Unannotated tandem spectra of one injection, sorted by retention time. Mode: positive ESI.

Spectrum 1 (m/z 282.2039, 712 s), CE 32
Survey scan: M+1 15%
250.178  100, 282.204  60

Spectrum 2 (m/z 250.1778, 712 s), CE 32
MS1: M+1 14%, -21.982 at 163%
250.178  100, 250.300  1

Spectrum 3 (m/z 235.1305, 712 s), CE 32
84.960  97, 107.086  61, 121.102  42, 140.895  34, 145.017  50, 147.119  37, 163.028  56, 174.899  30, 175.048  35, 179.107  58, 188.918  28, 188.969  43, 189.045  80, 203.050  42, 206.927  75, 207.055  100

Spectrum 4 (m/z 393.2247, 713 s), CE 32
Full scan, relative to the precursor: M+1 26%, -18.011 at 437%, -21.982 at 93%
68.715  2, 193.359  2, 250.501  2, 393.222  100

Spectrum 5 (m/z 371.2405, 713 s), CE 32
202.875  32, 218.869  35, 304.942  37, 310.928  26, 322.950  36, 349.420  29, 353.175  100

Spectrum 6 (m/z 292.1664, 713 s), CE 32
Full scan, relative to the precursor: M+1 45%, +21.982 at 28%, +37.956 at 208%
202.873  5, 218.868  5, 219.872  10, 220.882  8, 233.960  5, 261.889  14, 262.152  5, 274.159  6, 277.842  4, 277.919  12, 280.165  26, 292.166  100

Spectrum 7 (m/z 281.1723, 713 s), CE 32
61.940  1, 72.938  2, 84.960  3, 180.891  2, 216.877  2, 250.178  100

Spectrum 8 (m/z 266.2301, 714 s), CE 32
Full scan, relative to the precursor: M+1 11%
84.960  4, 219.896  4, 228.128  1, 234.204  100, 237.909  8, 248.220  4, 251.921  2, 264.127  2, 266.231  16

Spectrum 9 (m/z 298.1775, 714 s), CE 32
71.034  2, 84.959  4, 174.007  3, 188.024  2, 228.128  3, 238.112  2, 253.865  19, 254.144  2, 264.126  6, 266.143  27, 267.993  2, 271.875  4, 282.055  4, 282.136  5, 283.919  4, 284.034  5, 284.153  100, 284.225  4, 288.187  3, 298.180  12

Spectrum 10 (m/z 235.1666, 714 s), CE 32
59.953  2, 84.960  8, 91.054  3, 93.069  3, 95.086  3, 147.118  3, 158.906  3, 163.029  4, 175.113  4, 188.969  4, 189.043  8, 189.128  4, 203.055  3, 206.927  4, 207.055  8, 217.121  7, 220.905  4, 235.167  100

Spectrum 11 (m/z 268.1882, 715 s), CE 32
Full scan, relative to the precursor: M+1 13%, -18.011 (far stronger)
80.947  1, 84.960  2, 111.131  1, 119.092  1, 240.908  1, 250.178  57, 250.238  1, 268.189  100

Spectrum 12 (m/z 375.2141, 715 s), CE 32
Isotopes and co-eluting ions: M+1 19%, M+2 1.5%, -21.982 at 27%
357.205  1, 375.214  100

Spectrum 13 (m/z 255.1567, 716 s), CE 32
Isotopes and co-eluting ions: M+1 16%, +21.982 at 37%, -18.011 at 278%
80.948  18, 84.960  100, 139.072  29, 164.988  11, 194.999  19, 195.139  10, 196.920  29, 198.929  13, 208.978  30, 211.027  11, 213.011  25, 214.933  11, 222.995  23, 223.060  11, 223.131  100, 225.046  12, 227.025  17, 240.937  45, 241.038  27, 241.954  17

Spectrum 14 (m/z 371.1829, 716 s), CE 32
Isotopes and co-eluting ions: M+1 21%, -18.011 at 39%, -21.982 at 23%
270.229  2, 296.826  2, 304.938  2, 322.063  2, 322.952  3, 353.169  7, 371.180  100

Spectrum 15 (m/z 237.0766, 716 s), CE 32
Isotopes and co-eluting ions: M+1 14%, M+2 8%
73.047  9, 84.959  18, 107.053  10, 149.059  11, 179.919  11, 197.930  15, 208.030  12, 208.071  25, 222.122  9, 223.941  9, 224.065  100, 224.968  14

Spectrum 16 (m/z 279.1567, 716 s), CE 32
84.960  7, 149.024  17, 201.046  100, 202.049  3, 208.883  3, 219.057  64, 219.104  3, 232.927  4, 233.071  6, 235.012  3, 279.157  27

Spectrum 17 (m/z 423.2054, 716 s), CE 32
275.094  5, 293.106  7, 373.170  22, 391.179  100, 409.189  46, 423.207  29

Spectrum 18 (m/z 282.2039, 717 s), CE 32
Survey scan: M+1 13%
250.117  2, 250.178  100, 282.204  57

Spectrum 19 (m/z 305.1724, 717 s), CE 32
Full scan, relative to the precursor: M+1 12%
51.940  2, 67.935  4, 84.938  1, 84.959  2, 201.865  6, 202.873  10, 203.879  3, 208.884  1, 216.888  3, 218.869  19, 219.876  4, 220.884  16, 221.886  2, 227.101  1, 230.866  2, 234.898  3, 242.906  3, 258.845  2, 273.150  2, 276.864  2, 290.962  3, 302.813  1, 305.169  100

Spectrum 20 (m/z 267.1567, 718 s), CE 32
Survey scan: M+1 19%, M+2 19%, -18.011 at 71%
84.960  41, 104.950  17, 235.129  100, 235.211  40

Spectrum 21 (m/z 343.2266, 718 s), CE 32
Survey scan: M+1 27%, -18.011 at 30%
297.873  100, 311.891  35, 315.883  89, 325.217  93, 329.901  37

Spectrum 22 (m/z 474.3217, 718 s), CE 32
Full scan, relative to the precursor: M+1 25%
53.431  6, 67.458  6, 74.161  6, 114.970  6, 234.151  10, 474.323  100

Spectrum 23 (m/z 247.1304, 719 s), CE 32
84.960  18, 121.102  5, 131.087  5, 155.018  4, 158.929  12, 159.117  4, 171.007  13, 183.913  12, 184.911  18, 186.926  8, 187.113  4, 189.018  18, 200.945  9, 201.018  17, 203.033  11, 204.940  4, 214.918  5, 214.962  5, 215.026  6, 215.093  6, 218.956  10, 219.028  26, 219.090  10, 229.199  5, 232.926  23, 233.043  25, 247.129  100

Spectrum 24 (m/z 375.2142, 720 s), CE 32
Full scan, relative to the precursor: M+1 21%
357.207  2, 375.214  100

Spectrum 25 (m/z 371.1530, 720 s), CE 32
56.965  2, 117.921  1, 165.021  3, 167.037  1, 183.031  5, 185.050  1, 201.042  1, 227.073  1, 244.788  1, 245.091  2, 261.081  2, 263.095  2, 301.114  1, 322.952  1, 353.145  8, 371.158  100

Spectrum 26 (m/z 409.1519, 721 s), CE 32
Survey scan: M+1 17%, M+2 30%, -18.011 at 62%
93.097  11, 98.907  11, 167.001  12, 174.992  16, 185.012  26, 203.027  10, 319.119  24, 373.170  13, 377.174  34, 391.162  100, 395.136  43

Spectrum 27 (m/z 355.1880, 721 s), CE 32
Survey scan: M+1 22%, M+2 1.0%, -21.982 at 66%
355.188  100

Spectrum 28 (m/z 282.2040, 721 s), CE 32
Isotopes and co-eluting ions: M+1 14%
250.178  100, 282.205  62

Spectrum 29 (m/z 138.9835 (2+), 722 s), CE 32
75.686  100, 99.038  92

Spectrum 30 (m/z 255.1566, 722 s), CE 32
80.948  17, 84.960  100, 102.971  8, 121.104  7, 139.073  30, 164.990  16, 171.083  8, 182.940  8, 182.999  12, 190.967  10, 195.002  21, 195.139  12, 196.920  28, 196.956  9, 203.937  9, 208.978  25, 211.030  13, 213.011  31, 222.995  30, 223.064  11, 223.131  22, 225.042  11, 226.982  9, 227.024  24, 240.938  36, 241.000  19, 241.043  21, 241.949  9

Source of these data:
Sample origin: Homo sapiens
Instrument: Thermo Q Exactive HF-X Orbitrap
Sample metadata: birth outcome: Not-live birth; clinical group: normal semen quality; material: seminal plasma; seminal quality: NSQ; chromatography: Reversed phase; Acquity UPLC HSS T3 C18 (100 x 2.1mm, 1.8um)
Data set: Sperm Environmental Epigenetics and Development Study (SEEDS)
